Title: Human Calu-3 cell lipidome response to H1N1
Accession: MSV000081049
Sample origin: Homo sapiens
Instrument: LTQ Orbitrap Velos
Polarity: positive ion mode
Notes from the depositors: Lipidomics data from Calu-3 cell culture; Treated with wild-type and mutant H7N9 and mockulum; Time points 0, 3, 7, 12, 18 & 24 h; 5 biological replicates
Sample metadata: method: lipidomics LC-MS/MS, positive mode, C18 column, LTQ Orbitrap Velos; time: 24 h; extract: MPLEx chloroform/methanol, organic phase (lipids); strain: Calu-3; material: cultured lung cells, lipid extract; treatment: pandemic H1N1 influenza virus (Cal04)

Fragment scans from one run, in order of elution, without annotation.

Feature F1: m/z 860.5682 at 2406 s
[102.080, 3%] / [109.100, 4%] / [139.113, 3%] / [184.070, 56%] / [252.265, 22%] / [262.757, 4%] / [264.264, 100%] / [282.274, 10%] / [413.785, 3%] / [520.497, 5%] / [521.022, 3%] / [773.495, 9%]

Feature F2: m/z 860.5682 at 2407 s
[184.046, 18%] / [247.180, 8%] / [264.267, 24%] / [424.194, 10%] / [474.323, 10%] / [518.603, 100%] / [520.343, 18%] / [536.509, 85%] / [600.564, 15%] / [604.255, 15%] / [651.440, 13%] / [653.263, 8%] / [675.625, 47%] / [690.675, 9%] / [698.604, 16%] / [739.226, 10%] / [749.249, 9%] / [762.586, 10%] / [771.132, 12%] / [773.585, 57%] / [775.153, 23%] / [800.566, 12%] / [801.608, 27%] / [806.694, 11%] / [808.358, 10%] / [842.517, 26%] / [843.584, 26%] / [851.421, 16%]

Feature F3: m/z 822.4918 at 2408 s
[184.071, 5%] / [219.171, 4%] / [343.157, 1%] / [386.163, 44%] / [604.327, 47%] / [639.484, 1%] / [822.491, 100%]

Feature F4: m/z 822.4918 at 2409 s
[386.162, 30%] / [604.348, 100%] / [605.531, 2%] / [763.604, 4%] / [804.635, 2%]

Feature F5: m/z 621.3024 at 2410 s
[271.190, 2%] / [335.189, 2%] / [377.092, 4%] / [433.183, 2%] / [453.043, 1%] / [509.191, 15%] / [565.256, 100%] / [591.388, 3%]

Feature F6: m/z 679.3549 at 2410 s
[178.125, 7%] / [184.146, 47%] / [185.036, 12%] / [186.053, 16%] / [453.895, 5%] / [478.277, 8%] / [505.553, 5%] / [517.284, 6%] / [521.341, 11%] / [525.553, 9%] / [547.310, 7%] / [559.133, 11%] / [573.461, 6%] / [581.621, 7%] / [594.153, 5%] / [613.818, 8%] / [616.650, 9%] / [619.302, 20%] / [620.894, 6%] / [621.501, 9%] / [623.208, 11%] / [628.012, 8%] / [641.484, 6%] / [643.458, 14%] / [660.834, 30%] / [661.527, 100%] / [662.422, 62%] / [671.112, 8%]

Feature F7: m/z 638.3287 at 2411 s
[283.197, 6%] / [353.120, 4%] / [415.320, 2%] / [432.371, 2%] / [457.093, 3%] / [463.049, 2%] / [469.336, 2%] / [507.590, 2%] / [511.278, 2%] / [513.800, 2%] / [515.582, 8%] / [517.450, 8%] / [519.229, 3%] / [527.212, 8%] / [528.161, 2%] / [554.457, 2%] / [561.447, 2%] / [562.513, 2%] / [578.936, 11%] / [581.303, 3%] / [582.301, 22%] / [583.332, 100%] / [584.415, 2%] / [595.247, 5%] / [597.306, 3%] / [607.645, 2%] / [621.489, 13%] / [623.002, 11%]

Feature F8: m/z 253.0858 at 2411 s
[95.084, 7%] / [106.895, 2%] / [108.925, 45%] / [109.100, 10%] / [116.966, 35%] / [123.116, 6%] / [126.935, 10%] / [132.961, 17%] / [150.954, 14%] / [168.982, 100%] / [192.999, 18%] / [195.033, 35%] / [197.117, 3%] / [211.027, 14%] / [217.191, 3%] / [229.921, 29%] / [235.162, 5%] / [235.200, 6%] / [239.915, 8%] / [242.217, 2%] / [243.768, 2%] / [246.898, 2%]

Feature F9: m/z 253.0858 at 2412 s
[82.068, 1%] / [107.147, 2%] / [123.093, 1%] / [129.069, 2%] / [137.954, 2%] / [143.153, 1%] / [150.987, 1%] / [153.186, 3%] / [165.049, 2%] / [169.014, 6%] / [171.066, 5%] / [175.064, 7%] / [177.065, 4%] / [179.120, 6%] / [183.084, 2%] / [189.121, 2%] / [193.074, 36%] / [194.962, 100%] / [196.063, 4%] / [197.059, 6%] / [207.202, 12%] / [210.110, 3%] / [211.060, 61%] / [211.757, 2%] / [217.195, 16%] / [221.268, 1%] / [235.064, 80%] / [236.092, 2%]

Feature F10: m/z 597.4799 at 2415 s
[130.977, 5%] / [203.115, 9%] / [210.082, 2%] / [216.995, 3%] / [219.255, 3%] / [227.123, 3%] / [243.211, 3%] / [269.306, 5%] / [282.255, 3%] / [291.155, 4%] / [296.332, 3%] / [311.234, 100%] / [312.006, 3%] / [313.320, 64%] / [317.323, 2%] / [337.149, 3%] / [351.172, 4%] / [356.107, 2%] / [425.488, 2%] / [477.197, 3%] / [497.521, 3%] / [509.461, 3%] / [512.220, 4%] / [537.288, 5%] / [538.497, 3%] / [539.392, 2%] / [579.347, 16%] / [588.305, 4%]

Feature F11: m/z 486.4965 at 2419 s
[91.053, 4%] / [212.234, 4%] / [240.265, 4%] / [394.435, 19%] / [395.438, 3%] / [486.496, 100%]

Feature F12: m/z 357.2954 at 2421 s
[115.037, 67%] / [136.046, 4%] / [205.106, 4%] / [227.922, 50%] / [237.919, 9%] / [247.788, 4%] / [267.964, 30%] / [276.813, 5%] / [287.003, 17%] / [296.288, 9%] / [298.841, 5%] / [316.853, 100%] / [317.857, 6%] / [326.850, 23%] / [338.330, 5%] / [339.340, 27%] / [357.299, 11%]

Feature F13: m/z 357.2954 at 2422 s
[113.141, 11%] / [115.017, 37%] / [133.079, 17%] / [179.080, 2%] / [211.063, 3%] / [227.057, 18%] / [228.990, 2%] / [237.118, 2%] / [241.082, 3%] / [245.080, 100%] / [246.133, 2%] / [253.290, 2%] / [254.253, 2%] / [259.194, 2%] / [265.302, 2%] / [273.013, 3%] / [283.156, 5%] / [285.110, 2%] / [296.960, 4%] / [299.311, 3%] / [310.083, 2%] / [311.197, 4%] / [312.006, 2%] / [313.006, 4%] / [315.169, 4%] / [325.312, 4%] / [339.283, 26%] / [340.126, 6%]

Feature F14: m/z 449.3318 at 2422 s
[104.876, 48%] / [109.075, 83%] / [128.953, 58%] / [196.802, 54%] / [254.234, 50%] / [254.999, 89%] / [279.306, 60%] / [393.083, 94%] / [406.842, 54%] / [409.785, 100%]

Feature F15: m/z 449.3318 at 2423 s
[109.150, 5%] / [179.099, 3%] / [197.036, 4%] / [211.070, 3%] / [243.096, 4%] / [264.178, 3%] / [275.131, 4%] / [280.263, 3%] / [290.229, 4%] / [291.325, 6%] / [307.342, 5%] / [317.209, 3%] / [346.259, 3%] / [361.099, 7%] / [363.942, 9%] / [365.286, 3%] / [373.900, 3%] / [389.232, 3%] / [391.259, 10%] / [393.115, 56%] / [396.259, 10%] / [407.184, 4%] / [413.231, 3%] / [417.197, 5%] / [430.339, 8%] / [431.378, 100%] / [432.314, 12%] / [434.004, 4%]

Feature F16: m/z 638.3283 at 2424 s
[184.076, 2%] / [210.124, 2%] / [309.208, 1%] / [325.345, 1%] / [390.273, 2%] / [425.513, 2%] / [428.197, 2%] / [438.358, 1%] / [440.242, 2%] / [447.249, 1%] / [476.017, 1%] / [511.190, 2%] / [521.046, 1%] / [526.174, 4%] / [553.038, 3%] / [553.650, 1%] / [571.775, 2%] / [575.663, 1%] / [578.519, 4%] / [580.464, 4%] / [581.346, 19%] / [582.235, 100%] / [590.705, 1%] / [596.055, 2%] / [603.442, 2%] / [608.384, 2%] / [620.607, 10%] / [621.367, 58%]

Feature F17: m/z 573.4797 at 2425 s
[91.053, 10%] / [93.069, 31%] / [95.084, 55%] / [97.100, 18%] / [105.068, 5%] / [107.084, 23%] / [109.100, 42%] / [111.116, 8%] / [119.084, 6%] / [121.099, 38%] / [123.115, 22%] / [133.100, 8%] / [135.115, 28%] / [137.131, 15%] / [139.110, 4%] / [147.114, 6%] / [149.130, 17%] / [151.146, 5%] / [153.125, 5%] / [161.130, 12%] / [163.146, 8%] / [175.146, 7%] / [177.164, 5%] / [219.207, 7%] / [237.219, 10%] / [261.216, 4%] / [263.233, 7%] / [573.479, 100%]

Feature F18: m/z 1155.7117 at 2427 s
[419.347, 8%] / [488.448, 5%] / [489.567, 5%] / [574.730, 7%] / [599.446, 4%] / [648.054, 5%] / [799.268, 10%] / [809.709, 8%] / [883.542, 2%] / [906.700, 3%] / [971.500, 6%] / [980.877, 8%] / [1013.378, 2%] / [1038.709, 4%] / [1067.796, 7%] / [1068.534, 13%] / [1093.471, 6%] / [1096.248, 6%] / [1099.460, 100%] / [1105.207, 8%] / [1113.832, 7%] / [1117.625, 5%] / [1132.911, 3%] / [1137.679, 22%] / [1145.443, 11%]

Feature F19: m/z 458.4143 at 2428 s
[95.084, 2%] / [98.095, 25%] / [109.100, 2%] / [116.105, 28%] / [123.115, 1%] / [156.136, 14%] / [174.146, 100%] / [192.157, 2%] / [325.306, 52%] / [440.404, 1%] / [458.414, 15%]

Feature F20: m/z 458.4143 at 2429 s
[116.159, 2%] / [174.074, 54%] / [251.089, 1%] / [270.175, 1%] / [272.971, 2%] / [305.373, 1%] / [317.272, 2%] / [325.350, 100%] / [326.331, 7%] / [355.100, 1%] / [369.772, 1%] / [373.105, 2%] / [395.428, 3%] / [398.188, 6%] / [399.231, 2%] / [400.146, 4%] / [403.108, 1%] / [419.899, 1%] / [423.106, 2%] / [427.171, 1%] / [440.392, 14%] / [441.342, 40%] / [443.448, 1%]

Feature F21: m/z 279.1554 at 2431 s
[109.124, 6%] / [113.121, 2%] / [119.083, 2%] / [135.112, 2%] / [149.039, 27%] / [158.954, 1%] / [163.189, 1%] / [167.114, 21%] / [178.012, 2%] / [179.167, 3%] / [189.109, 1%] / [191.197, 4%] / [195.184, 6%] / [198.118, 2%] / [204.082, 4%] / [205.040, 100%] / [221.121, 5%] / [223.129, 2%] / [233.101, 3%] / [235.263, 2%] / [236.230, 2%] / [237.226, 5%] / [243.189, 4%] / [251.109, 2%] / [261.189, 34%] / [262.181, 1%]

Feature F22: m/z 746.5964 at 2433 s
[184.005, 100%] / [357.345, 2%] / [364.348, 10%] / [390.404, 6%] / [408.258, 3%] / [460.442, 2%] / [461.340, 2%] / [465.279, 2%] / [495.189, 2%] / [517.199, 2%] / [547.434, 5%] / [561.704, 2%] / [563.619, 3%] / [605.739, 13%] / [648.760, 1%] / [649.620, 2%] / [659.765, 1%] / [661.452, 2%] / [686.798, 3%] / [687.650, 5%] / [688.773, 2%] / [693.805, 2%] / [704.472, 1%] / [708.492, 1%] / [711.315, 2%] / [715.150, 3%] / [728.461, 17%] / [729.535, 16%]

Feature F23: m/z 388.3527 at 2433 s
[95.084, 1%] / [105.069, 32%] / [109.100, 1%] / [122.095, 59%] / [133.084, 1%] / [284.291, 1%] / [388.352, 100%]

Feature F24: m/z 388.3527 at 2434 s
[105.084, 44%] / [122.039, 100%] / [248.059, 2%] / [275.112, 2%] / [299.339, 2%] / [326.133, 2%] / [328.272, 2%] / [332.217, 2%] / [339.063, 4%] / [343.933, 3%] / [346.698, 2%] / [353.208, 4%] / [370.261, 13%] / [371.194, 64%]

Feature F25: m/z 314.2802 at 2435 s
[96.134, 12%] / [107.093, 10%] / [111.152, 5%] / [150.102, 14%] / [184.128, 14%] / [193.081, 6%] / [196.118, 3%] / [205.152, 3%] / [228.261, 5%] / [239.221, 24%] / [240.120, 9%] / [254.192, 23%] / [268.208, 29%] / [269.184, 10%] / [270.210, 22%] / [272.070, 16%] / [276.868, 9%] / [279.148, 27%] / [282.127, 8%] / [286.253, 8%] / [293.316, 11%] / [296.211, 79%] / [297.221, 100%]

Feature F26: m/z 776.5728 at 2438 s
[184.027, 70%] / [185.968, 5%] / [339.901, 7%] / [416.421, 5%] / [504.466, 4%] / [512.374, 6%] / [521.479, 5%] / [522.482, 5%] / [530.369, 5%] / [570.389, 6%] / [575.690, 4%] / [590.307, 3%] / [591.460, 41%] / [647.299, 4%] / [668.548, 7%] / [679.556, 5%] / [686.245, 4%] / [689.338, 5%] / [716.411, 8%] / [717.558, 19%] / [732.424, 6%] / [740.495, 4%] / [741.894, 9%] / [754.383, 6%] / [758.684, 100%] / [759.566, 5%] / [767.013, 7%] / [769.637, 4%]

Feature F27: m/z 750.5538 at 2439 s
[184.015, 100%] / [185.046, 2%] / [186.141, 2%] / [364.333, 3%] / [390.400, 2%] / [494.370, 2%] / [496.367, 2%] / [512.623, 3%] / [523.297, 3%] / [529.521, 2%] / [564.465, 2%] / [565.685, 5%] / [609.479, 2%] / [612.704, 2%] / [652.825, 4%] / [653.499, 4%] / [665.155, 4%] / [676.646, 2%] / [690.230, 3%] / [691.264, 7%] / [692.521, 6%] / [701.930, 2%] / [715.809, 3%] / [720.380, 4%] / [727.946, 2%] / [732.428, 28%] / [733.593, 5%] / [742.123, 2%]

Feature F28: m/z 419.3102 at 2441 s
[71.092, 4%] / [85.107, 8%] / [127.064, 40%] / [141.058, 1%] / [148.968, 9%] / [261.190, 3%] / [275.076, 100%] / [289.113, 4%] / [293.110, 28%] / [401.308, 3%]

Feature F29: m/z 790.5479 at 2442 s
[184.090, 23%] / [199.135, 3%] / [200.045, 4%] / [370.367, 8%] / [433.361, 8%] / [461.429, 4%] / [463.271, 5%] / [464.257, 4%] / [474.002, 5%] / [485.265, 5%] / [508.363, 4%] / [526.340, 7%] / [591.491, 19%] / [605.715, 68%] / [649.556, 19%] / [674.969, 4%] / [692.669, 4%] / [698.620, 4%] / [703.607, 14%] / [707.113, 5%] / [722.184, 4%] / [731.457, 35%] / [732.680, 5%] / [747.578, 14%] / [772.451, 14%] / [773.588, 20%] / [781.207, 5%] / [790.547, 100%]

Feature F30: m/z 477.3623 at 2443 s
[170.967, 8%] / [195.055, 7%] / [254.139, 9%] / [267.108, 6%] / [289.238, 9%] / [301.210, 13%] / [332.211, 6%] / [358.170, 8%] / [361.345, 10%] / [365.279, 6%] / [369.079, 7%] / [371.289, 5%] / [372.091, 11%] / [403.439, 17%] / [417.383, 22%] / [419.294, 18%] / [421.165, 18%] / [427.419, 7%] / [432.921, 18%] / [434.474, 9%] / [438.722, 13%] / [441.699, 15%] / [445.449, 12%] / [456.293, 14%] / [457.829, 6%] / [459.542, 92%] / [460.374, 100%] / [461.953, 8%]
